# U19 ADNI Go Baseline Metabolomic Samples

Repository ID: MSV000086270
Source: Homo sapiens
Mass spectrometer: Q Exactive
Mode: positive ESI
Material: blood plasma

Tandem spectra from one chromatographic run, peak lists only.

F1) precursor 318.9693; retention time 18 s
80.948 72.1 | 82.945 26.2 | 135.003 52.7 | 138.906 16.1 |
140.903 8.1 | 191.040 11.9 | 203.052 100.0 | 204.056 6.8

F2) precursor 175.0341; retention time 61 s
52.964 4.1 | 55.935 19.6 | 62.982 7.1 | 70.066 6.9 |
70.958 4.9 | 78.998 8.3 | 88.969 13.7 | 90.948 9.7 |
92.901 4.8 | 97.008 23.8 | 102.941 4.4 | 106.992 59.9 |
107.951 7.7 | 125.003 100.0 | 125.961 7.8 | 126.955 8.1 |
128.951 69.2 | 129.979 6.7 | 134.003 5.1 | 135.945 27.0 |
146.961 20.9 | 148.018 11.5 | 151.937 13.9 | 153.956 9.9 |
158.003 36.3 | 158.961 8.8 | 166.029 7.4 | 175.034 35.5

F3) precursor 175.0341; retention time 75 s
55.935 16.2 | 70.958 5.2 | 72.081 4.7 | 78.998 6.0 |
87.050 4.9 | 88.969 17.7 | 90.948 8.5 | 97.008 23.3 |
106.992 74.2 | 107.951 13.0 | 125.003 97.4 | 125.961 10.8 |
126.956 5.6 | 128.951 100.0 | 133.927 6.0 | 135.945 40.4 |
143.173 4.6 | 146.060 8.7 | 146.961 38.1 | 148.018 8.1 |
151.937 16.8 | 153.956 14.8 | 158.003 63.5 | 158.961 14.4 |
175.034 40.5

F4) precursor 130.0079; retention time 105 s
71.930 4.5 | 72.938 9.7 | 77.999 8.1 | 78.998 6.5 |
84.045 10.3 | 84.081 9.0 | 86.007 3.7 | 86.097 3.2 |
87.004 91.9 | 88.005 6.7 | 88.024 5.6 | 88.953 4.0 |
89.940 4.4 | 90.948 4.2 | 96.010 11.5 | 97.008 24.6 |
107.951 11.5 | 111.969 5.2 | 113.964 100.0 | 115.964 3.2 |
120.024 7.7 | 125.961 7.3

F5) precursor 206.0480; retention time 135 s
55.935 5.9 | 59.050 6.5 | 59.998 5.0 | 69.038 5.4 |
80.948 7.1 | 84.960 100.0 | 91.886 9.6 | 102.971 14.0 |
108.098 5.9 | 116.053 8.7 | 125.986 22.3 | 143.997 49.1 |
162.007 6.1

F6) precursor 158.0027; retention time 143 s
55.935 38.0 | 70.959 4.5 | 72.081 10.5 | 72.938 16.2 |
78.997 13.5 | 88.969 10.2 | 90.948 12.3 | 90.977 19.8 |
97.008 42.9 | 98.097 6.9 | 106.992 77.7 | 107.951 10.0 |
111.968 3.5 | 113.964 67.9 | 125.002 100.0 | 125.961 6.5 |
128.951 59.7 | 130.008 4.3 | 131.974 24.7 | 135.945 32.4 |
141.959 7.6 | 146.961 16.5 | 153.956 9.3

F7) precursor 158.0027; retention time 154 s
55.935 41.6 | 70.958 4.2 | 71.930 3.2 | 72.081 14.4 |
72.938 15.0 | 78.998 14.6 | 88.969 12.2 | 89.940 3.0 |
90.948 12.6 | 90.977 29.8 | 95.086 3.4 | 97.008 42.3 |
98.097 9.3 | 106.992 93.2 | 107.951 13.8 | 111.969 6.8 |
113.964 60.5 | 125.003 100.0 | 125.961 9.3 | 128.951 65.4 |
130.008 3.8 | 131.974 27.3 | 135.945 28.6 | 141.138 4.0 |
141.958 4.6 | 146.961 21.2 | 153.956 10.6 | 158.003 3.8

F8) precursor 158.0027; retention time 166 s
55.935 30.3 | 70.066 5.1 | 70.958 4.0 | 72.081 15.3 |
72.938 11.4 | 78.998 14.5 | 88.969 7.9 | 90.948 16.8 |
90.977 33.7 | 97.008 46.8 | 98.097 12.0 | 106.992 85.2 |
107.951 9.9 | 111.969 3.3 | 112.076 4.0 | 113.964 52.9 |
114.091 3.9 | 125.002 100.0 | 125.961 5.9 | 126.006 3.3 |
128.951 49.9 | 130.008 3.6 | 131.974 20.1 | 135.945 24.6 |
141.138 4.9 | 141.958 5.0 | 146.961 17.9 | 153.956 6.4

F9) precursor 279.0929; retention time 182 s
80.948 19.6 | 82.945 6.3 | 90.977 5.9 | 120.081 2.3 |
138.935 1.5 | 149.023 6.0 | 159.836 1.6 | 164.921 3.2 |
201.046 1.6 | 208.776 1.8 | 219.057 22.5 | 220.034 2.5 |
220.060 3.6 | 279.093 100.0

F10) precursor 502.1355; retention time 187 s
95.050 3.2 | 104.050 17.4 | 119.049 8.2 | 148.039 75.7 |
149.043 4.1 | 222.091 3.9 | 226.086 100.0 | 227.089 15.2 |
250.086 5.4 | 292.096 21.1 | 310.107 22.2 | 402.118 15.0 |
403.119 3.2

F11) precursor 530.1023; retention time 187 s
62.982 5.6 | 104.992 3.7 | 116.992 4.5 | 144.003 8.1 |
221.003 5.3 | 310.081 6.0 | 354.071 100.0 | 355.074 21.7 |
530.102 16.8

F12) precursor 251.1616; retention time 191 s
80.948 50.6 | 92.965 6.6 | 117.071 6.6 | 152.038 6.6 |
171.109 6.2 | 184.889 8.6 | 199.221 6.3 | 251.162 100.0

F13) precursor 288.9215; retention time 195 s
85.029 5.2 | 90.977 100.0 | 92.129 3.1 | 96.922 3.5 |
115.953 3.4 | 133.045 3.1 | 140.915 3.6 | 164.920 13.0 |
220.934 30.0 | 227.159 3.2 | 227.239 3.5 | 253.023 3.3 |
254.769 3.1

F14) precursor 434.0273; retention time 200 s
90.977 6.2 | 144.003 7.0 | 175.033 3.1 | 220.935 3.3 |
310.082 7.5 | 354.071 100.0 | 355.074 15.7 | 356.077 3.5 |
434.028 10.8

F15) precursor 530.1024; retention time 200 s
55.990 3.3 | 59.900 3.2 | 62.982 5.1 | 71.983 6.2 |
90.976 4.3 | 95.935 4.0 | 96.015 4.1 | 104.992 5.1 |
144.988 3.7 | 159.165 4.1 | 221.003 11.3 | 257.189 4.5 |
273.794 4.4 | 292.097 8.6 | 303.688 3.9 | 310.106 13.6 |
354.071 100.0 | 355.043 5.8 | 355.074 24.5 | 402.963 4.4 |
530.103 12.1

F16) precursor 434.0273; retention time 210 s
71.983 3.8 | 90.977 3.8 | 354.071 100.0 | 355.074 19.8 |
434.027 11.9

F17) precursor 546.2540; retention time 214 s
55.935 3.2 | 80.948 11.8 | 102.076 4.8 | 109.101 4.1 |
130.970 4.7 | 130.975 4.0 | 184.148 4.6 | 197.081 100.0 |
198.084 12.6 | 237.112 8.6 | 308.822 4.3 | 356.273 4.8

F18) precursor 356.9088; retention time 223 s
64.978 5.7 | 80.948 15.8 | 82.945 9.5 | 90.977 100.0 |
96.922 7.0 | 131.128 6.1 | 138.155 5.8 | 164.920 6.5 |
220.934 60.3 | 288.921 29.2 | 333.392 7.4

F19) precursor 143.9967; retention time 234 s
58.066 4.0 | 62.930 5.0 | 72.081 20.2 | 84.960 29.2 |
98.097 4.3 | 100.112 100.0 | 102.970 6.5 | 103.956 7.4 |
114.115 26.2 | 120.024 6.3 | 121.966 31.6

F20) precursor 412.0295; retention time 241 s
50.064 4.1 | 60.011 4.5 | 80.948 13.4 | 82.946 5.0 |
88.028 4.9 | 90.977 17.8 | 140.068 5.6 | 148.042 4.5 |
202.214 5.0 | 297.704 5.2 | 354.071 100.0 | 355.075 18.5

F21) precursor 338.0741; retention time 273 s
91.863 0.7 | 101.871 0.7 | 226.259 0.9 | 338.076 100.0

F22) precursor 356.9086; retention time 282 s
54.067 3.9 | 77.988 3.7 | 80.948 14.3 | 82.946 15.7 |
90.977 100.0 | 101.858 4.2 | 171.117 4.6 | 187.003 5.5 |
220.934 54.7 | 288.922 20.6

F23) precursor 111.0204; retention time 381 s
70.066 6.9 | 72.938 4.2 | 77.999 5.8 | 83.061 3.9 |
87.004 100.0 | 88.005 44.2 | 89.002 29.0 | 90.948 3.7 |
96.010 11.8 | 97.010 32.8 | 98.007 12.8

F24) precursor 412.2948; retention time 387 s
80.948 13.2 | 82.945 9.3 | 90.977 35.7 | 140.068 4.8 |
158.963 6.9 | 216.922 3.4 | 236.907 3.1 | 313.262 3.5 |
316.986 3.6 | 376.318 100.0 | 377.322 24.3 | 412.295 6.2

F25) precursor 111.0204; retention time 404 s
70.029 3.1 | 70.066 6.6 | 72.938 3.5 | 77.999 8.0 |
83.061 3.4 | 87.004 100.0 | 88.005 74.7 | 89.002 23.9 |
90.948 3.6 | 96.010 9.4 | 97.010 50.9 | 98.007 23.8

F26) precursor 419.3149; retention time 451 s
57.071 30.7 | 59.900 5.1 | 66.033 6.3 | 71.086 75.6 |
85.102 36.2 | 139.177 6.2 | 149.023 100.0 | 149.909 6.2 |
150.026 9.8 | 157.055 8.1 | 178.110 7.8 | 187.126 6.8 |
246.871 7.4 | 279.958 8.2 | 321.159 7.6

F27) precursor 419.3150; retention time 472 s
57.071 29.3 | 71.086 57.3 | 72.089 4.7 | 85.102 34.5 |
149.023 100.0 | 150.027 8.9

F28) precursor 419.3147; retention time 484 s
57.071 32.6 | 71.086 63.1 | 72.090 3.4 | 85.102 38.4 |
86.105 3.7 | 149.023 100.0 | 150.027 8.6 | 321.160 4.1

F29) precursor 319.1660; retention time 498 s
90.977 9.6 | 107.967 2.0 | 182.894 2.0 | 184.889 58.5 |
252.876 8.6 | 319.166 100.0

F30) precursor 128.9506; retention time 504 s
77.999 8.2 | 86.007 7.2 | 87.004 100.0 | 96.010 12.5 |
111.968 5.1 | 112.967 4.2 | 113.964 69.1

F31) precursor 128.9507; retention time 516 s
77.999 7.3 | 86.007 7.7 | 87.004 100.0 | 96.010 11.8 |
111.969 4.7 | 113.964 67.7
